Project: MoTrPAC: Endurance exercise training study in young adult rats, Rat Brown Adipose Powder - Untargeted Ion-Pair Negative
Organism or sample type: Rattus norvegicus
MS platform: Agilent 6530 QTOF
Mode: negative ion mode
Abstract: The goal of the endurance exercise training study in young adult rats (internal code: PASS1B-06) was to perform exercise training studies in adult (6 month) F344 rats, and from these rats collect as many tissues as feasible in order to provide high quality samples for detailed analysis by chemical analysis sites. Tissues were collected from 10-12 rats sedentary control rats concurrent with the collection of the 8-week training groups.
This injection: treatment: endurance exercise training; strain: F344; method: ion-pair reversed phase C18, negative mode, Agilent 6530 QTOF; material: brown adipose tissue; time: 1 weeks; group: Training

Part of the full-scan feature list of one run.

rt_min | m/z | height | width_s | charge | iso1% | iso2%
13.79 | 712.409 | 2.7e3 | 9 | - | - | -
13.79 | 513.003 | 2.6e3 | 14 | - | - | -
13.79 | 316.151 | 2.5e3 | 4 | - | - | -
13.80 | 625.017 | 2.9e3 | 14 | - | - | -
13.80 | 756.044 | 2.8e3 | 22 | - | - | -
13.80 | 630.022 | 2.4e3 | 13 | - | - | -
13.82 | 323.185 | 5.2e3 | 4 | - | - | -
13.82 | 532.248 | 3.6e3 | 5 | - | - | -
13.82 | 824.058 | 2.5e3 | 17 | - | - | -
13.82 | 818.057 | 2.5e3 | 41 | - | - | -
13.84 | 964.267 | 7.5e3 | 7 | 1 | 49 | 19
13.84 | 988.266 | 6.5e3 | 6 | 1 | 42 | -
13.84 | 953.042 | 4.6e3 | 57 | - | - | -
13.84 | 986.250 | 3.5e3 | 6 | - | - | -
13.84 | 742.041 | 3.2e3 | 14 | - | - | -
13.84 | 752.040 | 3.2e3 | 11 | - | - | -
13.84 | 682.034 | 2.5e3 | 4 | - | - | -
13.85 | 498.289 | 1.2e4 | 5 | - | - | -
13.85 | 496.304 | 6.1e3 | 8 | 1 | 42 | -
13.85 | 605.007 | 3.1e3 | 11 | - | - | -
13.85 | 615.012 | 2.9e3 | 10 | - | - | -
13.87 | 583.266 | 2.9e3 | 4 | - | - | -
13.89 | 407.278 | 9.9e3 | 6 | 1 | 29 | -
13.89 | 836.060 | 2.6e3 | 18 | - | - | -
13.90 | 492.256 | 5.0e3 | 5 | - | - | -
13.90 | 472.255 | 2.9e3 | 31 | - | - | -
13.90 | 675.017 | 2.4e3 | 6 | - | - | -
13.92 | 475.283 | 3.2e3 | 4 | - | - | -
13.92 | 743.031 | 2.7e3 | 8 | - | - | -
13.94 | 426.261 | 4.5e3 | 5 | - | - | -
13.95 | 499.287 | 7.5e3 | 6 | 1 | 39 | -
13.97 | 473.217 | 9.1e3 | 19 | 1 | 43 | -
13.97 | 468.258 | 7.3e3 | 4 | - | - | -
13.97 | 1038.020 | 4.0e3 | 34 | - | - | -
13.97 | 490.237 | 4.0e3 | 4 | - | - | -
13.97 | 1085.064 | 3.0e3 | 10 | 1 | 56 | -
13.97 | 660.191 | 2.6e3 | 4 | - | - | -
13.97 | 745.170 | 2.6e3 | 4 | - | - | -
13.99 | 1081.716 | 9.9e3 | 13 | - | - | -
13.99 | 467.286 | 2.6e3 | 24 | - | - | -
13.99 | 1170.061 | 2.6e3 | 6 | - | - | -
14.00 | 826.786 | 1.2e4 | 68 | - | - | -
14.00 | 911.762 | 1.1e4 | 14 | - | - | -
14.00 | 996.739 | 1.0e4 | 14 | - | - | -
14.00 | 920.240 | 6.9e3 | 5 | - | - | -
14.00 | 471.264 | 5.8e3 | 20 | - | - | -
14.00 | 389.308 | 3.2e3 | 15 | - | - | -
14.00 | 391.288 | 2.9e3 | 26 | - | - | -
14.00 | 1109.060 | 2.5e3 | 7 | - | - | -
14.04 | 1185.059 | 2.4e3 | 15 | - | - | -
14.05 | 316.910 | 7.1e3 | 5 | - | - | -
14.05 | 983.970 | 3.8e3 | 6 | - | - | -
14.05 | 1171.015 | 2.7e3 | 5 | - | - | -
14.05 | 1121.015 | 2.5e3 | 5 | - | - | -
14.05 | 1105.016 | 2.5e3 | 5 | - | - | -
14.07 | 1081.683 | 9.3e3 | 5 | - | - | -
14.07 | 1166.657 | 7.8e3 | 5 | - | - | -
14.07 | 1037.993 | 4.7e3 | 5 | - | - | -
14.07 | 572.290 | 3.7e3 | 5 | 1 | 50 | -
14.07 | 1115.019 | 3.1e3 | 5 | 1 | 66 | -
14.07 | 1125.016 | 2.9e3 | 5 | - | - | -
14.07 | 143.986 | 2.8e3 | 5 | - | - | -
14.07 | 1083.010 | 2.8e3 | 5 | - | - | -
14.07 | 1077.009 | 2.7e3 | 5 | - | - | -
14.07 | 1197.020 | 2.7e3 | 5 | - | - | -
14.07 | 1159.025 | 2.4e3 | 5 | - | - | -
14.07 | 402.284 | 2.4e3 | 5 | - | - | -
14.07 | 1043.014 | 2.4e3 | 5 | - | - | -
14.09 | 911.733 | 1.2e4 | 5 | - | - | -
14.09 | 996.708 | 1.1e4 | 5 | - | - | -
14.09 | 280.149 | 4.3e3 | 5 | - | - | -
14.09 | 1161.014 | 3.5e3 | 4 | - | - | -
14.09 | 389.296 | 3.5e3 | 5 | - | - | -
14.09 | 990.251 | 3.5e3 | 5 | - | - | -
14.09 | 1091.014 | 3.2e3 | 5 | - | - | -
14.09 | 115.916 | 3.0e3 | 41 | - | - | -
14.09 | 1139.018 | 3.0e3 | 5 | 1 | 81 | -
14.09 | 1151.018 | 3.0e3 | 5 | - | - | -
14.09 | 1195.023 | 2.9e3 | 5 | - | - | -
14.09 | 1065.008 | 2.9e3 | 5 | - | - | -
14.09 | 1127.017 | 2.8e3 | 5 | - | - | -
14.09 | 1163.015 | 2.8e3 | 5 | - | - | -
14.09 | 1131.010 | 2.7e3 | 6 | - | - | -
14.09 | 1189.021 | 2.6e3 | 7 | - | - | -
14.10 | 1095.007 | 3.1e3 | 5 | - | - | -
14.10 | 1087.006 | 2.9e3 | 6 | - | - | -
14.10 | 1073.003 | 2.6e3 | 5 | - | - | -
14.12 | 1133.001 | 3.5e3 | 30 | - | - | -
14.14 | 130.939 | 1.1e4 | 45 | - | - | -
14.14 | 446.289 | 3.3e3 | 3 | - | - | -
14.14 | 415.333 | 3.3e3 | 4 | - | - | -
14.14 | 1178.999 | 3.2e3 | 28 | - | - | -
14.14 | 789.159 | 3.1e3 | 4 | - | - | -
14.14 | 1028.991 | 3.1e3 | 16 | - | - | -
14.14 | 295.122 | 2.5e3 | 9 | - | - | -
14.15 | 449.310 | 3.1e3 | 5 | - | - | -
14.15 | 467.265 | 3.1e3 | 18 | - | - | -
14.15 | 1048.997 | 2.8e3 | 26 | - | - | -
14.15 | 996.988 | 2.6e3 | 26 | - | - | -
14.17 | 868.021 | 4.4e3 | 19 | - | - | -
